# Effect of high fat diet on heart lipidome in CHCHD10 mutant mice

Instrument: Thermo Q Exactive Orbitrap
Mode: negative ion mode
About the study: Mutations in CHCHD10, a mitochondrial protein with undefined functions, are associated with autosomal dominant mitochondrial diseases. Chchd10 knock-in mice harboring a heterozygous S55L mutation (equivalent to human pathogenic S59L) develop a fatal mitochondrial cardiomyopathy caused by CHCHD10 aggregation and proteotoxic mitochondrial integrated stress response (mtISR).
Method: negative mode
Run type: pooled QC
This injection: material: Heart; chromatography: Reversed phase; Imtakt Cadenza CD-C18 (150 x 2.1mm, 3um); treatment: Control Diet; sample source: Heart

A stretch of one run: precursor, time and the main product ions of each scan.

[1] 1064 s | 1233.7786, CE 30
m/z=87.009, I=100; m/z=204.112, I=19; m/z=290.088, I=81; m/z=739.540, I=20; m/z=932.534, I=19;
m/z=961.461, I=20; m/z=1068.579, I=23; m/z=1152.943, I=20

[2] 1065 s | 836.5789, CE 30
m/z=78.959, I=19; m/z=96.970, I=4; m/z=152.996, I=44; m/z=283.264, I=100; m/z=284.268, I=4;
m/z=329.249, I=12; m/z=419.257, I=20; m/z=437.267, I=8; m/z=465.241, I=2; m/z=749.512, I=18

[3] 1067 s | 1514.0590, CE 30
m/z=78.959, I=14; m/z=91.807, I=36; m/z=196.039, I=13; m/z=279.233, I=100; m/z=280.235, I=13;
m/z=281.248, I=41; m/z=283.241, I=37; m/z=327.232, I=55; m/z=741.537, I=14; m/z=1057.631, I=11

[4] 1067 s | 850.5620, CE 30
m/z=78.959, I=38; m/z=152.996, I=69; m/z=231.881, I=12; m/z=255.233, I=25; m/z=283.267, I=100;
m/z=297.279, I=12; m/z=327.233, I=40; m/z=329.248, I=18; m/z=494.519, I=12; m/z=749.508, I=20

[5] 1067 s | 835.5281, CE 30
m/z=78.959, I=20; m/z=152.996, I=41; m/z=283.264, I=100; m/z=284.268, I=5; m/z=285.260, I=2;
m/z=327.234, I=5; m/z=329.249, I=12; m/z=419.256, I=18; m/z=437.267, I=9; m/z=749.513, I=16

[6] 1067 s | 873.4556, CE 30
m/z=75.901, I=53; m/z=78.959, I=100; m/z=104.941, I=57; m/z=146.919, I=66; m/z=207.255, I=61;
m/z=237.027, I=67; m/z=329.247, I=67; m/z=445.245, I=77; m/z=457.266, I=64; m/z=464.100, I=72

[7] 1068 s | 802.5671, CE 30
m/z=78.959, I=4; m/z=168.043, I=4; m/z=255.233, I=46; m/z=279.233, I=100; m/z=281.249, I=4;
m/z=283.243, I=5; m/z=295.264, I=18; m/z=327.233, I=10; m/z=480.309, I=4; m/z=742.539, I=25

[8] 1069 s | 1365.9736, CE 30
m/z=76.879, I=76; m/z=80.038, I=73; m/z=102.896, I=81; m/z=265.839, I=94; m/z=390.752, I=100;
m/z=421.914, I=86; m/z=498.596, I=96; m/z=785.908, I=89; m/z=1284.733, I=95

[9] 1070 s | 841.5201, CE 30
m/z=78.959, I=39; m/z=140.011, I=32; m/z=283.242, I=36; m/z=284.247, I=31; m/z=303.233, I=53;
m/z=304.237, I=19; m/z=327.234, I=96; m/z=328.236, I=67; m/z=463.300, I=30; m/z=773.535, I=100

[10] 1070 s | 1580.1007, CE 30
m/z=91.070, I=15; m/z=91.809, I=72; m/z=283.242, I=53; m/z=312.358, I=16; m/z=327.234, I=99;
m/z=436.282, I=64; m/z=523.916, I=17; m/z=746.511, I=100; m/z=1157.962, I=18; m/z=1179.655, I=20

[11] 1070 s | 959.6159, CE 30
m/z=78.959, I=36; m/z=89.942, I=18; m/z=92.867, I=14; m/z=159.890, I=15; m/z=283.245, I=26;
m/z=327.233, I=100; m/z=462.297, I=37; m/z=772.528, I=66; m/z=854.491, I=19

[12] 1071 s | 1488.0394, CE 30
m/z=196.039, I=18; m/z=279.232, I=100; m/z=281.249, I=19; m/z=327.233, I=32; m/z=700.659, I=18;
m/z=764.755, I=19; m/z=782.906, I=17; m/z=1080.790, I=19; m/z=1136.158, I=16; m/z=1191.641, I=19

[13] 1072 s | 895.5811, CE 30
m/z=61.988, I=100; m/z=156.992, I=3; m/z=188.146, I=3; m/z=197.932, I=4; m/z=245.023, I=4;
m/z=707.327, I=4

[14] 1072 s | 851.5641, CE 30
m/z=78.959, I=52; m/z=152.996, I=70; m/z=168.043, I=22; m/z=222.793, I=14; m/z=255.233, I=65;
m/z=283.264, I=100; m/z=284.268, I=69; m/z=329.249, I=57; m/z=339.289, I=16; m/z=731.146, I=17

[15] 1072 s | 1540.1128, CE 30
m/z=91.809, I=100; m/z=229.196, I=72; m/z=296.724, I=72; m/z=327.234, I=97; m/z=475.002, I=65;
m/z=502.780, I=77; m/z=543.002, I=72; m/z=722.351, I=71; m/z=1103.927, I=69; m/z=1197.276, I=69

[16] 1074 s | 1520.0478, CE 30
m/z=91.805, I=18; m/z=91.810, I=25; m/z=272.718, I=17; m/z=283.243, I=27; m/z=311.517, I=17;
m/z=327.233, I=100; m/z=436.283, I=19; m/z=772.523, I=21; m/z=1140.316, I=22; m/z=1199.108, I=21

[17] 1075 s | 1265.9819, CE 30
m/z=100.024, I=68; m/z=184.877, I=78; m/z=202.848, I=67; m/z=459.329, I=78; m/z=550.028, I=81;
m/z=554.639, I=74; m/z=898.600, I=79; m/z=918.744, I=88; m/z=1010.346, I=100

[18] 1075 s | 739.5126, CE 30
m/z=140.012, I=9; m/z=255.232, I=38; m/z=256.236, I=25; m/z=279.233, I=100; m/z=281.248, I=36;
m/z=303.234, I=37; m/z=304.237, I=28; m/z=484.581, I=6; m/z=615.452, I=7; m/z=637.486, I=7

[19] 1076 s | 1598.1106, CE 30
m/z=59.013, I=8; m/z=91.806, I=15; m/z=140.012, I=7; m/z=255.233, I=100; m/z=281.250, I=8;
m/z=285.260, I=27; m/z=301.218, I=7; m/z=303.232, I=8; m/z=329.249, I=81; m/z=764.526, I=54

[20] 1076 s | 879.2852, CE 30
m/z=78.959, I=9; m/z=168.043, I=11; m/z=224.070, I=11; m/z=283.266, I=100; m/z=284.271, I=21;
m/z=327.233, I=69; m/z=328.236, I=21; m/z=508.336, I=9; m/z=818.572, I=26; m/z=819.576, I=23

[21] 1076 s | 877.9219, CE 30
m/z=78.959, I=3; m/z=168.043, I=9; m/z=224.070, I=8; m/z=229.196, I=6; m/z=283.244, I=17;
m/z=283.267, I=100; m/z=283.880, I=2; m/z=327.233, I=77; m/z=508.340, I=10; m/z=818.569, I=47

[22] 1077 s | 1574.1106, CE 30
m/z=81.932, I=15; m/z=187.439, I=17; m/z=203.285, I=16; m/z=279.233, I=100; m/z=281.248, I=38;
m/z=406.145, I=17; m/z=740.526, I=19; m/z=964.955, I=19; m/z=1121.094, I=18; m/z=1538.791, I=23

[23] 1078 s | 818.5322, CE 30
m/z=59.013, I=4; m/z=78.959, I=11; m/z=168.043, I=14; m/z=224.069, I=7; m/z=229.196, I=4;
m/z=279.233, I=16; m/z=280.237, I=12; m/z=283.266, I=100; m/z=327.233, I=72; m/z=508.340, I=12

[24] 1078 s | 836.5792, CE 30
m/z=78.959, I=16; m/z=152.996, I=41; m/z=283.264, I=100; m/z=284.269, I=4; m/z=285.259, I=3;
m/z=329.249, I=15; m/z=419.257, I=19; m/z=437.268, I=9; m/z=465.240, I=4; m/z=749.513, I=15

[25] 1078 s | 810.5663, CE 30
m/z=78.959, I=10; m/z=152.996, I=28; m/z=201.035, I=8; m/z=283.264, I=100; m/z=303.233, I=99;
m/z=409.042, I=8; m/z=421.020, I=8; m/z=437.265, I=8; m/z=723.490, I=12; m/z=750.543, I=35

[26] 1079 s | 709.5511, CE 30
m/z=78.959, I=3; m/z=140.012, I=3; m/z=196.038, I=3; m/z=241.217, I=42; m/z=288.293, I=100;
m/z=288.326, I=1; m/z=289.296, I=1; m/z=438.264, I=1; m/z=709.553, I=11

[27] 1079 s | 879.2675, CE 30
m/z=78.959, I=8; m/z=168.043, I=12; m/z=224.069, I=9; m/z=283.266, I=100; m/z=284.270, I=29;
m/z=327.233, I=53; m/z=328.235, I=15; m/z=508.339, I=5; m/z=818.571, I=22; m/z=819.574, I=19

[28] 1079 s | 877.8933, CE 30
m/z=168.043, I=3; m/z=224.069, I=4; m/z=229.196, I=5; m/z=283.242, I=21; m/z=283.267, I=79;
m/z=327.233, I=100; m/z=508.342, I=16; m/z=562.859, I=3; m/z=818.420, I=3; m/z=818.570, I=69

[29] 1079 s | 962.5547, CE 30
m/z=128.035, I=100; m/z=128.959, I=80; m/z=283.266, I=26; m/z=327.232, I=16; m/z=737.913, I=17

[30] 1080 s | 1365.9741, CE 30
m/z=69.008, I=68; m/z=354.887, I=85; m/z=386.043, I=75; m/z=756.700, I=90; m/z=758.448, I=91;
m/z=1123.557, I=100
